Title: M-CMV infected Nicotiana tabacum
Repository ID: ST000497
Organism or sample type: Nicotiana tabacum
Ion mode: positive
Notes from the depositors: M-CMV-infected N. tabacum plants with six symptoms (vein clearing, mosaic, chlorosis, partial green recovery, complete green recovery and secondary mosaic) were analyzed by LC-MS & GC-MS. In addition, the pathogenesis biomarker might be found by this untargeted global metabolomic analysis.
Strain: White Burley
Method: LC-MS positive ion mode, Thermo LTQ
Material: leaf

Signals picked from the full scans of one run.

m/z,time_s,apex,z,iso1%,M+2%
495.3,278,9.2e4,1,30,-
502.2,280,3.5e5,1,31,10
507.5,280,1.9e5,1,27,-
256.0,280,1.2e5,1,25,-
331.0,280,5.0e5,-,-,-
332.1,280,2.4e5,1,30,-
314.2,280,1.6e5,-,-,-
268.4,280,1.3e5,-,-,-
336.3,280,1.1e5,-,-,-
315.2,280,9.0e4,1,35,-
268.2,281,8.4e4,-,-,-
466.2,282,1.2e5,1,24,-
479.3,283,4.7e5,1,24,7
474.1,283,3.2e5,1,19,-
502.1,285,5.0e5,1,26,9
507.4,285,3.4e5,1,33,10
216.0,286,5.5e5,1,14,5
805.4,286,4.2e5,1,43,17
199.0,286,2.9e5,1,16,-
827.5,286,1.3e5,1,52,-
221.2,286,1.3e5,1,15,-
474.1,287,1.2e5,-,-,-
479.4,287,1.6e5,1,28,-
95.6,287,4.5e5,-,-,-
391.4,287,8.9e4,-,-,-
416.0,288,7.4e5,1,27,6
274.4,288,4.3e5,1,18,5
421.4,288,3.6e5,1,42,11
201.1,288,9.0e4,-,-,-
318.5,288,1.1e5,-,-,-
356.2,289,8.9e4,1,25,-
361.4,289,8.9e4,-,-,-
527.6,289,9.1e4,1,34,-
346.2,289,4.5e6,1,16,2
351.3,289,1.2e6,1,18,3
679.0,289,7.9e5,1,31,8
673.6,289,3.0e5,-,-,-
213.0,289,2.0e5,-,-,-
311.2,289,1.7e5,1,28,-
293.2,289,1.1e5,1,25,-
